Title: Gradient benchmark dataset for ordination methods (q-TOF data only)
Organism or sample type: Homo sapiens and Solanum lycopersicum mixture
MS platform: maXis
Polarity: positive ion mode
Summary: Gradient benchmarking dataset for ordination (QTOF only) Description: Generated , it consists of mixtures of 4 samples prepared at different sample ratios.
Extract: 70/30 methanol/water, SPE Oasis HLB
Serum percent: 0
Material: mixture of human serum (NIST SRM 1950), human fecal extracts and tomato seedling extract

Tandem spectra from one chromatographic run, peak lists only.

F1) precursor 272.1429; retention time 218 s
95.0835 Th, 39
98.0610 Th, 51
100.0719 Th, 46
113.0571 Th, 37
115.0547 Th, 425
116.0557 Th, 67
135.0453 Th, 623
137.0821 Th, 72
143.0484 Th, 347
143.0879 Th, 49
147.0448 Th, 38
159.0463 Th, 74
171.0435 Th, 189
173.0565 Th, 172
195.1374 Th, 39
201.0547 Th, 1000
202.0612 Th, 60
230.1430 Th, 41
256.2618 Th, 46

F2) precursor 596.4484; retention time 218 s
81.0661 Th, 36
84.0804 Th, 46
95.0847 Th, 128
107.0845 Th, 45
109.1012 Th, 93
121.1019 Th, 70
137.1312 Th, 243
144.1018 Th, 306
145.1063 Th, 57
149.1316 Th, 113
161.1318 Th, 33
163.1464 Th, 52
180.0997 Th, 153
181.1028 Th, 38
189.1614 Th, 33
204.0663 Th, 51
235.2028 Th, 38
282.2281 Th, 36
288.1458 Th, 55
304.1404 Th, 593
305.1410 Th, 64
306.1556 Th, 1000
307.1586 Th, 122
308.1635 Th, 41
345.1844 Th, 46
470.2544 Th, 38
547.2994 Th, 37
593.3288 Th, 50

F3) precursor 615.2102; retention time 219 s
130.0876 Th, 51
137.0639 Th, 60
151.1040 Th, 48
155.1038 Th, 50
177.0531 Th, 65
180.1011 Th, 1000
181.1025 Th, 59
194.0802 Th, 51
201.0937 Th, 50
271.1122 Th, 59
315.1602 Th, 53
327.1633 Th, 57
330.0892 Th, 65
344.1556 Th, 50
393.1365 Th, 49
438.1935 Th, 51
439.2580 Th, 51
461.1967 Th, 54
462.1984 Th, 82
493.1239 Th, 50
497.1417 Th, 50
556.1652 Th, 350
557.1614 Th, 122
583.2511 Th, 59
583.2835 Th, 57
598.4218 Th, 70
612.3941 Th, 71
613.4179 Th, 59

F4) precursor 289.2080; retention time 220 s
121.0876 Th, 74
122.0967 Th, 66
145.1049 Th, 53
152.1070 Th, 83
188.1102 Th, 64
198.0776 Th, 76
199.0860 Th, 518
200.0937 Th, 97
200.1286 Th, 59
213.1027 Th, 579
214.1086 Th, 264
215.1537 Th, 137
227.1199 Th, 186
228.1257 Th, 699
229.1327 Th, 314
230.1358 Th, 94
231.1484 Th, 254
232.1491 Th, 59
242.1452 Th, 89
243.1483 Th, 1000
244.1521 Th, 127
245.1257 Th, 57
257.1299 Th, 72
257.1656 Th, 350
258.1724 Th, 843
259.1411 Th, 244
259.1768 Th, 122
274.1716 Th, 58

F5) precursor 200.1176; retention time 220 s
106.0651 Th, 288
107.0718 Th, 142
108.0447 Th, 234
109.0512 Th, 1000
110.0563 Th, 117
129.0718 Th, 21
154.0694 Th, 32
155.0829 Th, 21
165.0700 Th, 34
167.0744 Th, 55
168.0765 Th, 27
185.0823 Th, 99

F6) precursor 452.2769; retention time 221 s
105.0720 Th, 62
130.0632 Th, 115
133.0998 Th, 82
145.0996 Th, 67
159.1163 Th, 170
160.0762 Th, 1000
161.1338 Th, 77
165.1315 Th, 75
168.0986 Th, 135
169.1044 Th, 69
171.1157 Th, 92
173.1304 Th, 74
189.1594 Th, 61
199.1507 Th, 87
201.1633 Th, 105
203.1782 Th, 73
213.1628 Th, 169
215.1799 Th, 135
225.1624 Th, 86
227.1760 Th, 92
241.1993 Th, 76
253.2020 Th, 118
271.2032 Th, 100
281.2313 Th, 151
282.2363 Th, 79
363.3020 Th, 68
381.3143 Th, 262
399.3292 Th, 87

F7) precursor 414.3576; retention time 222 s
105.0724 Th, 153
114.0903 Th, 142
124.1124 Th, 164
126.0924 Th, 69
126.1256 Th, 98
145.1027 Th, 95
147.1147 Th, 126
149.0969 Th, 102
150.1344 Th, 116
161.1322 Th, 993
173.1321 Th, 84
187.1512 Th, 86
189.1301 Th, 73
197.1355 Th, 122
201.1633 Th, 114
213.1593 Th, 151
214.1686 Th, 71
227.0540 Th, 82
253.1998 Th, 201
255.2125 Th, 188
271.2084 Th, 890
272.2074 Th, 181
273.2193 Th, 209
396.3253 Th, 1000
397.3239 Th, 214
398.3429 Th, 167
412.2782 Th, 82
412.3492 Th, 77

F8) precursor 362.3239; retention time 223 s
91.0540 Th, 600
92.0580 Th, 31
107.0871 Th, 32
110.0692 Th, 38
119.0822 Th, 104
136.1087 Th, 38
159.1186 Th, 34
171.1167 Th, 32
181.1201 Th, 30
187.1535 Th, 33
231.0984 Th, 37
270.2441 Th, 1000
271.2481 Th, 129
291.2871 Th, 39
339.2227 Th, 69
357.2515 Th, 33

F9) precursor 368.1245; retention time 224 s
107.0859 Th, 80
145.0297 Th, 97
168.0999 Th, 78
171.0933 Th, 314
172.0994 Th, 153
173.1099 Th, 296
199.1106 Th, 390
200.1131 Th, 163
201.0555 Th, 81
205.0810 Th, 451
215.0645 Th, 831
216.0681 Th, 168
217.0604 Th, 108
260.1198 Th, 409
261.1239 Th, 218
263.1167 Th, 88
288.1162 Th, 318
289.1131 Th, 223
308.0879 Th, 392
316.1076 Th, 1000
317.1180 Th, 190
322.1013 Th, 131
334.1165 Th, 600
335.1215 Th, 112
339.2162 Th, 90
350.0970 Th, 927
351.1010 Th, 253
352.0916 Th, 132

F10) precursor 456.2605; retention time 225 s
109.1014 Th, 55
123.0453 Th, 44
135.0779 Th, 64
147.0807 Th, 235
148.0877 Th, 41
149.0956 Th, 323
150.0990 Th, 39
159.0808 Th, 213
161.0953 Th, 175
162.0998 Th, 59
165.0904 Th, 252
173.1025 Th, 39
175.1106 Th, 144
176.1130 Th, 50
187.1118 Th, 388
188.1128 Th, 39
189.1270 Th, 90
201.1309 Th, 43
205.1199 Th, 90
211.1481 Th, 38
257.1890 Th, 70
267.1760 Th, 56
285.1872 Th, 232
286.1884 Th, 75
303.1519 Th, 38
303.1962 Th, 1000
304.1980 Th, 273
338.2699 Th, 55

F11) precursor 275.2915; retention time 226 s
88.0756 Th, 405
89.0790 Th, 60
102.0922 Th, 125
106.0855 Th, 556
117.0681 Th, 93
137.0562 Th, 94
145.0299 Th, 74
145.0630 Th, 231
148.9670 Th, 52
150.0397 Th, 57
162.0666 Th, 208
163.0768 Th, 73
177.0889 Th, 338
204.0943 Th, 59
216.1284 Th, 62
230.2464 Th, 237
231.2534 Th, 76
256.2616 Th, 1000
257.2695 Th, 165
272.2581 Th, 71

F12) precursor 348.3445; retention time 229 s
91.0527 Th, 267
104.0643 Th, 55
117.0730 Th, 41
119.0859 Th, 686
120.0887 Th, 58
130.0699 Th, 48
137.0962 Th, 67
166.0555 Th, 40
167.0978 Th, 38
169.1094 Th, 47
170.1078 Th, 40
171.0303 Th, 39
172.9413 Th, 40
221.0926 Th, 47
228.2308 Th, 138
238.2595 Th, 91
240.2709 Th, 53
246.1383 Th, 38
256.2652 Th, 1000
257.2704 Th, 111
263.0698 Th, 42
304.2570 Th, 54
309.9439 Th, 37

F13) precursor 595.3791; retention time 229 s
128.1084 Th, 20
180.1022 Th, 1000
181.1040 Th, 107
301.1550 Th, 24
303.1705 Th, 201
304.1701 Th, 46
305.1874 Th, 23
470.2697 Th, 59

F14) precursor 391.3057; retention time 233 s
105.0685 Th, 73
107.0853 Th, 154
119.0849 Th, 96
121.1004 Th, 79
133.1009 Th, 130
145.1018 Th, 124
147.1163 Th, 278
149.1315 Th, 76
159.1180 Th, 173
161.1333 Th, 106
163.1483 Th, 88
173.1325 Th, 76
185.1304 Th, 83
187.1482 Th, 88
199.1476 Th, 131
201.1629 Th, 241
211.1450 Th, 70
213.1646 Th, 168
215.1799 Th, 1000
216.1843 Th, 165
227.1812 Th, 70
247.1700 Th, 76
261.1833 Th, 96
309.2580 Th, 227
327.2686 Th, 379
328.2733 Th, 82
337.2555 Th, 99
355.2636 Th, 218

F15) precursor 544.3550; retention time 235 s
133.1001 Th, 136
147.1158 Th, 154
157.1028 Th, 140
159.1168 Th, 217
162.1123 Th, 569
183.1175 Th, 132
185.1317 Th, 209
199.1484 Th, 364
209.1337 Th, 198
211.1488 Th, 130
213.1643 Th, 267
218.0821 Th, 226
225.1675 Th, 130
227.1447 Th, 451
227.1829 Th, 260
236.0932 Th, 484
237.0965 Th, 157
237.1618 Th, 133
241.1648 Th, 140
243.1738 Th, 136
276.1214 Th, 123
319.2422 Th, 448
320.2443 Th, 151
337.2542 Th, 879
338.2563 Th, 130
485.2353 Th, 124
490.2964 Th, 1000
491.2976 Th, 390

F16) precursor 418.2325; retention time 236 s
109.1008 Th, 24
117.0562 Th, 31
121.1014 Th, 27
130.0656 Th, 1000
131.0698 Th, 70
133.0981 Th, 26
147.1144 Th, 52
152.0755 Th, 31
173.1317 Th, 26
174.0897 Th, 25
187.1478 Th, 32
188.1084 Th, 25
199.1519 Th, 23
227.1807 Th, 27
229.1342 Th, 376
230.1367 Th, 57
241.1360 Th, 29
241.1983 Th, 30
255.2127 Th, 25
259.1423 Th, 30
271.1420 Th, 36
273.1642 Th, 65
285.1257 Th, 41
289.1552 Th, 586
290.1601 Th, 93
295.1437 Th, 34
301.1570 Th, 347
302.1620 Th, 70

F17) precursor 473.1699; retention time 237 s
95.0853 Th, 307
107.0815 Th, 542
119.0829 Th, 349
121.1014 Th, 446
145.1016 Th, 533
147.1188 Th, 457
149.1353 Th, 604
159.1147 Th, 560
161.1315 Th, 735
162.1302 Th, 316
165.0909 Th, 517
171.1162 Th, 305
175.1481 Th, 608
177.1651 Th, 403
187.1490 Th, 660
189.1666 Th, 679
201.1639 Th, 1000
203.1461 Th, 338
203.1783 Th, 336
205.1593 Th, 816
206.1613 Th, 455
217.1619 Th, 315
217.1913 Th, 440
219.1722 Th, 307
231.1802 Th, 407
245.1526 Th, 446
361.1366 Th, 593
407.3268 Th, 370

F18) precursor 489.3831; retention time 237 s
133.1015 Th, 153
135.1133 Th, 85
145.1019 Th, 129
147.1163 Th, 88
159.1180 Th, 198
161.1307 Th, 192
163.1142 Th, 88
163.1466 Th, 155
173.1336 Th, 118
175.1484 Th, 228
177.1628 Th, 273
187.1490 Th, 328
189.1628 Th, 771
191.1433 Th, 88
191.1796 Th, 114
199.1490 Th, 117
201.1635 Th, 714
202.1646 Th, 96
203.1783 Th, 242
205.1589 Th, 1000
206.1637 Th, 173
207.1747 Th, 151
219.1753 Th, 472
407.3309 Th, 498
408.3331 Th, 123
425.3452 Th, 245
426.3412 Th, 104
453.3366 Th, 134

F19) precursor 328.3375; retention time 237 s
86.0963 Th, 114
112.0750 Th, 331
119.0510 Th, 185
123.0424 Th, 1000
131.0521 Th, 178
135.1174 Th, 155
137.0603 Th, 149
138.1286 Th, 143
149.0549 Th, 117
157.0663 Th, 143
168.1405 Th, 136
170.1560 Th, 176
175.0387 Th, 637
175.0706 Th, 150
177.0941 Th, 125
181.0629 Th, 117
183.0814 Th, 177
185.0547 Th, 253
186.2217 Th, 805
187.1245 Th, 137
187.2259 Th, 286
188.1636 Th, 994
191.0725 Th, 150
201.0606 Th, 129
201.0931 Th, 171
220.1733 Th, 149
227.1052 Th, 269
302.2119 Th, 221

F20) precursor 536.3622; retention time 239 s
104.1063 Th, 250
130.0854 Th, 29
133.0642 Th, 28
145.0996 Th, 32
147.1183 Th, 39
149.1105 Th, 26
161.1344 Th, 26
165.0876 Th, 32
170.1091 Th, 31
175.1570 Th, 29
184.0746 Th, 1000
185.0745 Th, 58
189.0398 Th, 28
203.1788 Th, 33
245.1096 Th, 35
258.1084 Th, 48
279.0895 Th, 27
281.1213 Th, 29
329.7054 Th, 32
335.2259 Th, 29
350.3047 Th, 34
469.3856 Th, 28
518.3277 Th, 31
519.3028 Th, 37
520.3314 Th, 38
533.3449 Th, 129
533.3862 Th, 83
534.3508 Th, 112

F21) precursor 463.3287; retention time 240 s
105.0708 Th, 123
109.0998 Th, 229
110.1040 Th, 128
147.1157 Th, 165
149.0970 Th, 176
159.1163 Th, 184
173.1304 Th, 189
201.0820 Th, 258
203.1427 Th, 222
228.1069 Th, 167
254.1085 Th, 378
255.1179 Th, 205
256.1258 Th, 473
257.1339 Th, 210
259.1460 Th, 152
268.1272 Th, 200
270.1409 Th, 1000
271.1431 Th, 283
272.1543 Th, 211
282.1444 Th, 600
283.1458 Th, 154
296.1563 Th, 433
297.1645 Th, 559
331.2266 Th, 140
332.2540 Th, 311
384.1650 Th, 125
385.1860 Th, 201
386.1895 Th, 377

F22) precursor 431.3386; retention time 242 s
95.0860 Th, 63
105.0669 Th, 92
119.0846 Th, 101
133.0655 Th, 415
133.1018 Th, 96
143.0868 Th, 91
145.1002 Th, 70
147.1179 Th, 167
159.1178 Th, 263
161.1349 Th, 156
171.1177 Th, 127
173.1332 Th, 123
175.1089 Th, 77
183.1127 Th, 103
199.1460 Th, 100
253.1960 Th, 428
254.2009 Th, 131
255.2101 Th, 197
271.2065 Th, 1000
272.2111 Th, 185
273.2228 Th, 120
281.2280 Th, 131
282.2370 Th, 110
289.2193 Th, 330
290.2231 Th, 64
299.2384 Th, 75
395.2932 Th, 68
413.3053 Th, 141

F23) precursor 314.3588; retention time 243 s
99.0437 Th, 117
105.0703 Th, 150
107.0428 Th, 100
133.0662 Th, 108
147.1161 Th, 196
148.1311 Th, 109
156.1807 Th, 181
168.0771 Th, 122
172.1707 Th, 154
174.1858 Th, 704
175.1913 Th, 137
176.9854 Th, 121
184.2046 Th, 104
185.2169 Th, 102
186.2221 Th, 1000
187.2153 Th, 263
200.1968 Th, 116
213.0251 Th, 110
253.1996 Th, 175
271.2135 Th, 119
299.2421 Th, 116
312.2319 Th, 162

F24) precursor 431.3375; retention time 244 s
105.0692 Th, 176
131.0827 Th, 84
133.0648 Th, 1000
134.0670 Th, 96
143.0863 Th, 107
145.1014 Th, 197
147.1165 Th, 254
157.0990 Th, 89
159.1178 Th, 116
171.1176 Th, 98
173.1332 Th, 219
175.1106 Th, 89
185.1318 Th, 87
199.1465 Th, 77
225.1622 Th, 74
251.1816 Th, 91
253.1951 Th, 501
254.2027 Th, 137
255.2097 Th, 152
271.2074 Th, 765
272.2108 Th, 172
273.2158 Th, 98
281.2274 Th, 139
289.2174 Th, 251
299.2352 Th, 87
315.2332 Th, 93
395.2969 Th, 105
413.3094 Th, 124

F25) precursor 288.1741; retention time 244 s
117.0698 Th, 21
135.0443 Th, 1000
136.0492 Th, 60
138.0921 Th, 234
140.1046 Th, 28

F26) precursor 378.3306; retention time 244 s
95.0629 Th, 96
96.0565 Th, 39
108.0685 Th, 38
109.1024 Th, 35
117.9571 Th, 35
121.0759 Th, 33
157.0929 Th, 35
209.0681 Th, 37
232.0905 Th, 50
241.2698 Th, 39
247.9255 Th, 36
277.0609 Th, 37
303.2886 Th, 64
305.2962 Th, 1000
306.3032 Th, 215
315.2751 Th, 34
317.2965 Th, 65
319.2017 Th, 58
331.2169 Th, 80
332.3086 Th, 481
333.2600 Th, 35
333.3081 Th, 133
334.2856 Th, 38
334.3219 Th, 188
335.1632 Th, 44
335.3205 Th, 59
336.3274 Th, 45
361.2755 Th, 34

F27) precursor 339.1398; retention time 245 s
91.0572 Th, 30
117.0332 Th, 88
119.0491 Th, 182
123.0463 Th, 38
131.0495 Th, 140
137.0544 Th, 36
145.0281 Th, 462
146.0353 Th, 54
147.0441 Th, 1000
148.0461 Th, 145
149.0596 Th, 125
150.0610 Th, 40
151.0784 Th, 68
159.0504 Th, 31
163.0457 Th, 41
167.0827 Th, 61
171.0014 Th, 27
171.0535 Th, 48
175.0803 Th, 27
177.0545 Th, 556
178.0583 Th, 80
185.0581 Th, 52
195.0836 Th, 151
223.0442 Th, 29
223.0776 Th, 364
224.0792 Th, 102
255.1006 Th, 107
256.0734 Th, 32

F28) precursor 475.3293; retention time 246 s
107.0853 Th, 401
109.1034 Th, 441
119.0853 Th, 265
121.1045 Th, 281
135.1135 Th, 267
143.0862 Th, 340
145.0999 Th, 265
147.1172 Th, 713
148.0754 Th, 228
149.0940 Th, 805
149.1289 Th, 285
165.0883 Th, 615
173.1319 Th, 280
175.1470 Th, 360
177.1593 Th, 228
178.0518 Th, 253
187.1468 Th, 1000
191.1419 Th, 518
196.0617 Th, 351
200.1520 Th, 299
201.1651 Th, 695
204.0862 Th, 222
215.1776 Th, 247
229.1982 Th, 253
241.2000 Th, 258
262.2528 Th, 416
411.3372 Th, 246
473.3712 Th, 272

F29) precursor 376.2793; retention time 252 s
105.0714 Th, 93
107.0848 Th, 168
109.1001 Th, 111
119.0837 Th, 134
126.0524 Th, 146
133.1009 Th, 172
135.1173 Th, 272
147.1173 Th, 336
149.1326 Th, 95
161.1334 Th, 167
175.1508 Th, 116
187.1482 Th, 139
201.1637 Th, 194
208.1447 Th, 173
209.1290 Th, 743
210.1322 Th, 189
211.1449 Th, 91
215.1807 Th, 162
218.1293 Th, 217
219.1117 Th, 91
275.1763 Th, 358
292.2018 Th, 824
293.1877 Th, 592
302.1858 Th, 1000
303.1896 Th, 150
321.2575 Th, 98
339.2716 Th, 140
357.2792 Th, 329

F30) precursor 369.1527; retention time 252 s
117.0336 Th, 154
136.0522 Th, 79
137.0587 Th, 48
145.0285 Th, 676
146.0336 Th, 96
149.0588 Th, 108
151.0750 Th, 58
161.0598 Th, 192
162.0661 Th, 26
175.0745 Th, 30
177.0545 Th, 1000
178.0580 Th, 107
219.0654 Th, 43
221.0603 Th, 61
222.0663 Th, 21
225.0912 Th, 109
253.0877 Th, 228
254.0920 Th, 59
270.0884 Th, 29
285.1117 Th, 170
286.1158 Th, 31

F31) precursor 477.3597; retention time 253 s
105.0666 Th, 32
119.0865 Th, 28
135.1162 Th, 26
141.0652 Th, 1000
142.0686 Th, 95
143.0891 Th, 28
145.1083 Th, 24
149.0966 Th, 52
151.0772 Th, 37
159.1176 Th, 31
165.0914 Th, 43
173.1296 Th, 39
175.1487 Th, 53
187.1523 Th, 23
189.1268 Th, 57
189.1663 Th, 62
191.1465 Th, 47
199.1465 Th, 27
395.2259 Th, 28
413.2348 Th, 29
414.2314 Th, 29
415.2780 Th, 23
417.3122 Th, 180
418.3170 Th, 48
431.2487 Th, 50
449.2580 Th, 50
450.2623 Th, 29
475.3120 Th, 50

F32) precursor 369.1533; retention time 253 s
89.0386 Th, 20
117.0333 Th, 160
136.0507 Th, 79
137.0578 Th, 45
145.0281 Th, 684
146.0328 Th, 90
149.0598 Th, 119
151.0392 Th, 27
151.0749 Th, 49
161.0594 Th, 159
175.0750 Th, 23
177.0547 Th, 1000
178.0575 Th, 109
219.0670 Th, 41
221.0608 Th, 52
225.0909 Th, 85
253.0872 Th, 200
254.0920 Th, 65
285.1145 Th, 119
286.1161 Th, 30

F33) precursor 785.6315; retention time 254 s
121.1036 Th, 27
135.1178 Th, 48
147.1161 Th, 44
149.1297 Th, 32
161.1328 Th, 28
175.1470 Th, 47
184.0765 Th, 28
209.1572 Th, 34
215.1823 Th, 41
221.1552 Th, 62
225.1631 Th, 23
229.1662 Th, 21
229.1978 Th, 24
235.1690 Th, 27
261.1854 Th, 47
321.2523 Th, 33
339.2675 Th, 200
340.2734 Th, 72
357.2803 Th, 1000
358.2841 Th, 272
359.2834 Th, 35
375.2917 Th, 42
376.2949 Th, 35
391.1153 Th, 136
398.2451 Th, 22
415.2824 Th, 142
416.2883 Th, 40
503.3711 Th, 47

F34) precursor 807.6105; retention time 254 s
95.0869 Th, 35
107.0479 Th, 35
121.0967 Th, 32
169.0830 Th, 31
259.2104 Th, 33
290.1740 Th, 28
316.2364 Th, 28
360.1481 Th, 29
411.2469 Th, 79
412.2487 Th, 112
413.2669 Th, 96
415.2810 Th, 1000
416.2863 Th, 246
417.2818 Th, 53
419.1852 Th, 39
429.2144 Th, 35
433.2799 Th, 38
582.3018 Th, 28
805.5108 Th, 40

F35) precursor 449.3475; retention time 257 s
107.0836 Th, 80
123.0787 Th, 58
133.1006 Th, 195
145.1035 Th, 147
147.1172 Th, 199
149.1348 Th, 74
159.1211 Th, 60
161.1324 Th, 868
173.1334 Th, 103
175.1467 Th, 101
191.1090 Th, 84
199.1480 Th, 67
205.1258 Th, 63
215.1824 Th, 116
227.1451 Th, 64
245.1539 Th, 90
255.2119 Th, 490
256.2161 Th, 130
273.2239 Th, 1000
274.2227 Th, 195
287.2004 Th, 67
309.2542 Th, 234
325.1662 Th, 58
337.2506 Th, 103
355.2661 Th, 149
371.2064 Th, 66
389.2236 Th, 59
431.3103 Th, 65

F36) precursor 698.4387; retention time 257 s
119.0504 Th, 25
159.1124 Th, 23
180.1013 Th, 20
201.1397 Th, 30
209.1908 Th, 29
210.1899 Th, 23
287.2015 Th, 38
288.2097 Th, 61
308.1259 Th, 692
309.1310 Th, 139
310.1398 Th, 23
312.1502 Th, 45
321.1637 Th, 21
355.2627 Th, 21
411.2944 Th, 20
413.2672 Th, 1000
414.2703 Th, 295
415.2710 Th, 36
431.2816 Th, 24
454.3084 Th, 34
695.4490 Th, 29

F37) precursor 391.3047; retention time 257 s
107.0849 Th, 92
119.0851 Th, 100
121.1009 Th, 75
133.1004 Th, 123
145.1011 Th, 676
146.1047 Th, 84
147.1169 Th, 180
149.1324 Th, 241
157.1010 Th, 77
159.1171 Th, 166
161.1326 Th, 120
171.1175 Th, 72
173.1324 Th, 93
185.1325 Th, 115
187.1484 Th, 99
199.1486 Th, 336
201.1644 Th, 221
213.1646 Th, 240
215.1799 Th, 264
227.1444 Th, 92
227.1801 Th, 156
245.1539 Th, 100
309.2587 Th, 1000
310.2622 Th, 229
319.2434 Th, 94
337.2530 Th, 223
355.2637 Th, 465
356.2669 Th, 101

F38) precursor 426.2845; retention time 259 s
93.0695 Th, 81
95.0874 Th, 81
109.1042 Th, 88
111.0471 Th, 51
121.1056 Th, 63
128.1071 Th, 66
135.1127 Th, 56
137.1111 Th, 53
144.0916 Th, 58
149.0925 Th, 167
149.1337 Th, 58
150.1004 Th, 74
162.1361 Th, 61
163.1071 Th, 74
165.0960 Th, 55
169.1013 Th, 60
211.2067 Th, 154
215.1769 Th, 60
216.0713 Th, 62
229.2213 Th, 70
253.2000 Th, 63
254.2043 Th, 62
254.2495 Th, 129
255.2152 Th, 69
285.2429 Th, 1000
286.2469 Th, 186
391.2383 Th, 51
424.3364 Th, 54

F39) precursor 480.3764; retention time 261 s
107.0810 Th, 82
119.0828 Th, 71
137.0581 Th, 69
145.1021 Th, 184
147.1148 Th, 99
149.0964 Th, 1000
149.1326 Th, 88
150.1028 Th, 110
151.0758 Th, 69
168.0636 Th, 69
175.1096 Th, 103
184.0760 Th, 129
186.0776 Th, 77
189.1257 Th, 788
199.1480 Th, 77
203.1456 Th, 90
204.0871 Th, 112
206.1025 Th, 458
207.1115 Th, 153
215.1811 Th, 68
245.1557 Th, 70
309.2567 Th, 400
310.2654 Th, 97
319.2426 Th, 77
324.2936 Th, 93
355.2666 Th, 219
444.3453 Th, 73
462.3363 Th, 208

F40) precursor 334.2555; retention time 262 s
81.0703 Th, 46
86.0956 Th, 291
107.0496 Th, 38
112.0755 Th, 206
113.0805 Th, 40
119.0864 Th, 55
121.1004 Th, 110
123.0200 Th, 46
123.0434 Th, 1000
124.0470 Th, 50
125.0390 Th, 39
137.0589 Th, 68
146.1012 Th, 42
147.0438 Th, 38
154.1218 Th, 122
215.1771 Th, 36
224.1956 Th, 82
230.1589 Th, 39
264.2349 Th, 61
278.2481 Th, 35
316.2270 Th, 41
331.2221 Th, 36

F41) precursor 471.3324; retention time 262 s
84.0820 Th, 180
130.0831 Th, 168
133.0994 Th, 209
135.0812 Th, 144
145.0983 Th, 169
147.0944 Th, 142
147.1183 Th, 191
159.1218 Th, 189
161.1011 Th, 299
172.0701 Th, 187
175.1492 Th, 204
178.0521 Th, 322
184.0725 Th, 1000
185.0785 Th, 142
187.1524 Th, 180
189.1680 Th, 249
196.0607 Th, 450
205.1585 Th, 193
217.0927 Th, 213
235.1669 Th, 178
285.2230 Th, 175
288.8567 Th, 144
357.2361 Th, 164
375.2487 Th, 220
409.3149 Th, 196
413.2638 Th, 286
435.2698 Th, 342
436.2795 Th, 218

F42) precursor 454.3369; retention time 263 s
88.0415 Th, 70
95.0865 Th, 83
109.0638 Th, 60
114.0570 Th, 65
116.0327 Th, 62
119.0841 Th, 117
133.1027 Th, 66
135.1201 Th, 64
137.0598 Th, 187
141.0649 Th, 170
142.0887 Th, 66
149.1329 Th, 85
159.1129 Th, 69
165.0909 Th, 216
168.1019 Th, 58
177.0927 Th, 173
203.1098 Th, 123
205.1238 Th, 130
207.1088 Th, 73
248.2352 Th, 176
249.2388 Th, 82
294.2429 Th, 1000
295.2445 Th, 173
342.1000 Th, 107
413.2680 Th, 199
414.2709 Th, 66
436.2969 Th, 60
452.2661 Th, 65

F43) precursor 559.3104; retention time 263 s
112.0758 Th, 368
140.1068 Th, 216
158.0822 Th, 119
161.0571 Th, 105
161.1351 Th, 167
166.0856 Th, 249
166.1208 Th, 141
192.1009 Th, 354
201.0575 Th, 257
213.0559 Th, 264
239.0728 Th, 109
243.0667 Th, 222
260.1295 Th, 101
273.2215 Th, 142
298.1435 Th, 393
299.1469 Th, 118
324.1608 Th, 312
326.1376 Th, 601
333.1109 Th, 172
361.1137 Th, 334
362.1142 Th, 130
383.2918 Th, 141
389.0989 Th, 290
446.1974 Th, 305
447.2029 Th, 173
474.1918 Th, 1000
475.1967 Th, 349
500.3762 Th, 315

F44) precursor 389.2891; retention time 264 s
105.0693 Th, 114
107.0852 Th, 139
119.0852 Th, 108
131.0845 Th, 99
133.1011 Th, 144
145.1012 Th, 418
147.1171 Th, 790
148.1202 Th, 140
157.1013 Th, 138
159.1173 Th, 252
161.1327 Th, 175
171.1171 Th, 100
185.1323 Th, 147
197.1342 Th, 208
199.1475 Th, 426
201.1648 Th, 111
211.1494 Th, 210
213.1646 Th, 332
215.1804 Th, 113
229.1573 Th, 109
231.1745 Th, 103
243.1384 Th, 134
307.2430 Th, 254
325.2525 Th, 1000
326.2567 Th, 227
335.2375 Th, 213
353.2473 Th, 248
371.2592 Th, 148

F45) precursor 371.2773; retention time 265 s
105.0698 Th, 126
107.0844 Th, 78
119.0851 Th, 133
131.0833 Th, 93
133.1008 Th, 121
135.1173 Th, 88
145.0984 Th, 145
147.1174 Th, 764
148.1173 Th, 98
159.1170 Th, 87
161.1345 Th, 108
175.1483 Th, 78
177.0554 Th, 102
183.1146 Th, 86
185.1335 Th, 153
187.1521 Th, 109
197.1297 Th, 152
199.1485 Th, 229
201.1668 Th, 78
211.1484 Th, 122
213.1651 Th, 155
268.2645 Th, 1000
269.2691 Th, 245
307.2437 Th, 105
325.2537 Th, 393
326.2583 Th, 88
335.2331 Th, 88
353.2462 Th, 80

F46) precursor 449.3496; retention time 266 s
95.0866 Th, 134
105.0693 Th, 203
123.0799 Th, 128
145.1025 Th, 279
147.1174 Th, 129
157.1024 Th, 196
159.1163 Th, 326
161.1320 Th, 133
171.1178 Th, 177
173.1323 Th, 311
175.1452 Th, 203
187.1441 Th, 177
189.1625 Th, 507
197.1340 Th, 240
199.1493 Th, 145
211.1500 Th, 206
241.1981 Th, 126
253.1931 Th, 165
281.2263 Th, 361
282.2297 Th, 130
287.1992 Th, 291
299.2351 Th, 271
305.2124 Th, 1000
306.2158 Th, 231
317.2476 Th, 438
395.2943 Th, 424
396.2979 Th, 144
413.3085 Th, 263

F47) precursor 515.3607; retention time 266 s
109.0986 Th, 287
122.0776 Th, 201
123.0383 Th, 199
133.0906 Th, 175
137.0912 Th, 266
145.1000 Th, 248
161.1328 Th, 229
162.1355 Th, 292
175.1510 Th, 272
181.0848 Th, 231
192.0543 Th, 207
201.1290 Th, 173
216.1824 Th, 212
261.1776 Th, 216
331.1801 Th, 173
351.2551 Th, 527
352.2430 Th, 277
401.1836 Th, 205
471.3116 Th, 233
491.3088 Th, 223
495.3137 Th, 203
497.3214 Th, 1000
498.3335 Th, 400
500.3677 Th, 196
509.2817 Th, 238
513.3498 Th, 490

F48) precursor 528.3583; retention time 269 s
119.0852 Th, 267
121.1014 Th, 242
135.1160 Th, 309
147.1170 Th, 328
149.1326 Th, 313
154.0489 Th, 405
159.1174 Th, 179
161.1310 Th, 288
177.1271 Th, 232
187.1474 Th, 250
201.1628 Th, 398
211.1476 Th, 281
213.1632 Th, 365
215.1787 Th, 404
217.1608 Th, 203
218.0814 Th, 321
225.1674 Th, 199
229.1596 Th, 404
229.1970 Th, 226
231.1795 Th, 228
236.0909 Th, 998
243.1751 Th, 225
276.1216 Th, 192
295.2440 Th, 185
321.2607 Th, 367
339.2690 Th, 818
492.3122 Th, 1000
493.3167 Th, 361

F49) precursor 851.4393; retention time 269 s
280.2617 Th, 31
285.2430 Th, 245
286.2487 Th, 58
408.2472 Th, 31
426.2631 Th, 121
427.2615 Th, 29
433.2548 Th, 145
434.2526 Th, 76
435.2726 Th, 100
436.2606 Th, 21
437.1951 Th, 1000
437.2880 Th, 178
438.1977 Th, 291
438.2945 Th, 40
439.1978 Th, 43
439.3032 Th, 124
440.3044 Th, 48

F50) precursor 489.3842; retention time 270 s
105.0706 Th, 130
119.0842 Th, 213
121.1000 Th, 143
131.0840 Th, 160
133.1010 Th, 219
145.0999 Th, 124
147.1168 Th, 571
148.1209 Th, 157
149.0982 Th, 226
159.1177 Th, 186
161.1318 Th, 156
175.1470 Th, 104
177.1646 Th, 289
178.0488 Th, 142
187.1485 Th, 593
188.1490 Th, 96
189.1652 Th, 388
196.0603 Th, 237
199.1496 Th, 113
201.1631 Th, 1000
202.1668 Th, 138
203.1812 Th, 101
205.1570 Th, 753
213.1650 Th, 230
219.1749 Th, 229
407.3298 Th, 218
425.3408 Th, 122
472.3025 Th, 145

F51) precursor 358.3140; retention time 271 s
85.0278 Th, 344
86.0303 Th, 50
105.0323 Th, 41
105.0579 Th, 33
117.0677 Th, 36
125.1227 Th, 31
129.0798 Th, 39
132.0533 Th, 50
137.0516 Th, 32
144.1023 Th, 135
145.1011 Th, 31
146.0910 Th, 35
186.2215 Th, 113
187.1493 Th, 32
197.1907 Th, 141
215.1952 Th, 63
216.1971 Th, 119
231.1033 Th, 36
235.1272 Th, 34
257.1571 Th, 38
293.1516 Th, 33
299.2242 Th, 140
300.2323 Th, 40
356.2653 Th, 35
356.3524 Th, 1000
